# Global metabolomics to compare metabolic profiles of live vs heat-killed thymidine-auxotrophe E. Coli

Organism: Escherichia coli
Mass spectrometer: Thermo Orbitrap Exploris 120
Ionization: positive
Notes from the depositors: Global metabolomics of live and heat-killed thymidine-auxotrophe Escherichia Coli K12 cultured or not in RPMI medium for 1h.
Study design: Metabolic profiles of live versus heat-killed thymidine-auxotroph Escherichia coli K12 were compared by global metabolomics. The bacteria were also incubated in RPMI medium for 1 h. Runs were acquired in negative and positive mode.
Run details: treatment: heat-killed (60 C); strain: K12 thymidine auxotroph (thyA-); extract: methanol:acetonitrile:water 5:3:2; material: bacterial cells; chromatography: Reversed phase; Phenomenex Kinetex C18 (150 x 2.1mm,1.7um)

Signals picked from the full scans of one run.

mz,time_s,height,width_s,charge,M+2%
99.055,141,1.3e6,1,-,-
572.437,141,2.1e6,2,1,5
111.020,141,4.5e6,2,-,-
528.411,141,2.4e6,2,1,5
484.385,142,2.1e6,2,1,4
440.358,142,1.6e6,2,1,3
111.020,143,4.4e6,2,-,-
110.020,144,2.1e6,9,-,-
112.018,145,1.9e6,18,-,-
506.254,146,1.1e7,2,1,6
489.227,146,1.0e7,2,1,6
534.285,146,9.0e6,2,1,7
511.209,146,6.9e6,2,1,6
111.020,146,4.7e6,3,-,-
557.265,146,2.9e6,2,1,7
102.128,146,1.4e6,27,-,-
153.139,146,1.3e6,25,-,-
74.096,146,1.1e6,2,-,-
146.980,146,1.0e6,24,-,-
112.018,147,2.0e6,3,-,-
130.159,147,1.9e6,18,-,-
226.951,147,1.3e6,14,-,-
85.076,147,2.5e6,3,-,-
507.272,149,1.3e6,2,1,7
530.348,149,1.1e6,2,1,7
494.324,150,4.1e6,5,1,4
516.306,150,1.3e6,5,1,5
111.020,151,5.2e6,5,1,-
112.018,156,2.1e6,2,-,-
112.018,158,2.2e6,2,-,-
130.159,159,1.6e6,9,-,-
226.951,159,1.3e6,8,-,-
112.018,160,2.3e6,1,-,-
124.087,160,2.0e6,9,-,-
111.020,162,6.4e6,2,-,-
112.018,162,2.5e6,2,-,-
112.018,164,2.9e6,2,-,-
226.951,166,9.7e5,22,-,-
111.020,166,7.2e6,2,-,-
112.018,167,2.8e6,3,-,-
131.534,167,1.3e6,68,-,-
110.020,167,1.8e6,17,-,-
111.020,168,7.3e6,2,-,-
112.018,168,2.8e6,4,-,-
102.128,170,1.0e6,4,-,-
753.365,170,1.0e6,2,1,10
124.087,170,2.5e6,1,1,-
85.076,170,2.4e6,4,1,-
83.061,170,1.5e6,5,1,-
99.056,170,1.1e6,1,-,-
110.020,171,1.9e6,4,-,-
112.018,171,2.8e6,4,-,-
282.279,171,1.2e6,2,1,-
110.020,173,1.7e6,6,-,-
184.986,173,2.0e6,76,-,-
102.128,173,1.1e6,3,-,-
112.018,174,2.5e6,1,-,-
112.018,176,2.5e6,2,-,-
102.128,176,1.1e6,4,-,-
111.020,177,5.7e6,1,-,-
111.020,178,6.1e6,2,1,-
102.128,178,9.6e5,3,-,-
85.076,179,1.6e6,7,-,-
112.018,180,2.3e6,2,-,-
111.020,180,6.2e6,3,-,-
112.018,182,2.2e6,4,-,-
112.018,186,2.0e6,2,-,-
102.128,187,1.1e6,8,-,-
111.020,188,5.0e6,5,-,-
111.020,191,4.8e6,5,1,-
112.018,191,2.0e6,3,-,-
102.128,193,1.2e6,6,-,-
226.951,193,1.1e6,4,-,-
112.018,193,1.6e6,2,-,-
409.183,194,1.4e6,2,1,19
102.128,195,1.1e6,2,-,-
226.951,195,1.1e6,3,-,-
85.076,196,1.7e6,7,-,-
102.128,197,1.3e6,2,-,-
124.087,198,2.5e6,4,-,-
99.055,198,1.1e6,3,-,-
226.951,199,1.1e6,2,-,-
102.128,199,1.1e6,3,-,-
111.020,200,4.3e6,2,-,-
85.076,201,2.0e6,4,-,-
737.370,202,2.0e6,2,1,10
732.415,202,1.1e6,2,1,11
226.951,202,1.3e6,3,-,-
102.128,203,1.2e6,6,-,-
226.951,204,1.3e6,2,-,-
111.020,206,4.2e6,6,-,-
226.951,206,1.3e6,2,-,-
111.020,207,4.1e6,2,-,-
102.128,208,1.4e6,2,-,-
226.951,208,1.2e6,2,-,-
85.076,210,2.5e6,2,-,-
69.045,211,1.4e6,6,-,-
226.951,211,1.3e6,3,-,-
536.166,212,5.6e6,6,1,26
102.128,213,1.5e6,5,-,-
226.951,213,1.3e6,1,-,-
74.096,213,1.1e6,11,-,-
83.061,214,1.8e6,7,1,-
99.055,214,1.3e6,5,1,-
85.076,214,2.5e6,4,1,-
81.045,214,2.1e6,17,-,-
102.128,214,1.4e6,2,-,-
111.020,215,4.7e6,6,-,-
112.018,215,1.9e6,6,-,-
111.020,216,4.5e6,2,-,-
124.087,217,3.5e6,3,-,-
99.055,217,1.3e6,2,-,-
102.128,218,2.1e6,3,-,-
90.977,219,9.8e5,2,-,-
226.951,219,3.2e6,2,-,-
102.128,220,2.3e6,1,-,-
130.159,221,4.6e6,4,1,-
102.128,221,3.8e6,1,1,-
226.951,221,5.1e6,3,1,1
158.964,221,1.6e6,5,1,-
294.939,221,1.1e6,4,1,-
430.914,221,1.0e6,4,1,-
144.982,222,4.4e6,6,1,46
69.045,222,2.9e6,2,1,-
153.139,222,2.3e6,14,1,-
216.923,222,2.0e6,5,1,28
88.112,222,2.0e6,4,1,-
150.128,222,1.7e6,88,1,-
90.977,222,1.6e6,4,-,-
74.096,222,1.5e6,5,1,-
362.926,222,1.2e6,4,1,-
213.142,222,1.0e6,25,1,4
122.097,222,1.0e6,17,1,-
102.128,222,3.3e6,1,-,-
726.505,222,1.3e6,6,1,10
112.018,223,2.0e6,1,-,-
223.988,223,3.3e6,1,-,-
85.076,223,2.3e6,2,-,-
186.981,223,2.0e6,1,-,-
704.523,223,3.8e6,5,1,9
132.531,223,1.0e6,1,-,-
131.534,224,1.4e7,1,-,-
393.298,224,7.6e6,2,1,3
223.988,224,5.1e6,1,-,-
95.044,224,1.5e6,2,-,-
188.978,224,1.2e6,1,-,-
99.512,224,2.2e7,1,-,-
98.512,224,1.7e7,1,-,-
89.507,224,1.6e7,1,-,-
90.507,224,1.6e7,1,-,-
182.985,224,1.2e7,1,-,-
139.988,224,1.1e7,1,1,48
94.045,224,1.1e7,2,-,-
207.018,224,9.9e6,1,-,-
82.537,224,4.0e6,2,-,-
125.986,224,2.1e6,1,-,-
89.008,224,1.6e6,1,-,-
151.035,224,1.6e6,2,1,19
371.316,224,1.6e6,2,1,-
111.020,224,1.3e8,1,1,6
154.990,224,8.7e6,1,-,-
111.519,224,4.5e6,2,-,-
141.959,224,4.3e6,1,-,-
114.017,224,1.9e6,3,-,-
111.020,225,1.4e8,1,1,6
184.986,225,2.6e7,3,1,39
111.522,225,1.3e7,4,-,-
91.505,225,6.8e6,3,-,-
109.522,225,4.9e6,3,-,-
209.013,225,3.8e6,3,1,12
165.991,225,3.3e6,3,1,40
156.991,225,3.1e6,2,-,-
143.959,225,2.1e6,3,-,-
188.979,225,1.7e6,2,-,-
226.012,225,1.6e6,3,1,41
100.014,225,1.6e6,3,-,-
181.988,225,1.5e6,3,-,-
289.889,225,1.1e6,3,-,-
174.957,225,1.1e6,3,-,-
120.026,225,9.8e5,4,-,-
110.020,225,7.7e7,2,1,74
98.512,225,3.4e7,1,-,-
99.512,225,2.3e7,3,1,5
131.534,225,1.9e7,2,1,7
132.531,225,9.0e6,3,-,-
109.023,225,5.9e6,1,-,-
112.520,225,5.3e6,4,-,-
122.547,225,3.7e6,2,-,-
167.013,225,3.4e6,1,1,-
140.996,225,2.5e6,3,1,43
112.518,225,2.3e6,4,-,-
132.035,225,2.3e6,3,-,-
115.964,225,2.3e6,2,-,-
184.002,225,2.2e6,3,1,38
118.528,225,1.6e6,1,-,-
158.986,225,1.3e6,5,-,-
330.916,225,1.1e6,3,1,76
111.020,225,1.4e8,2,1,6
102.034,225,2.3e7,2,-,-
110.522,225,1.0e7,1,-,-
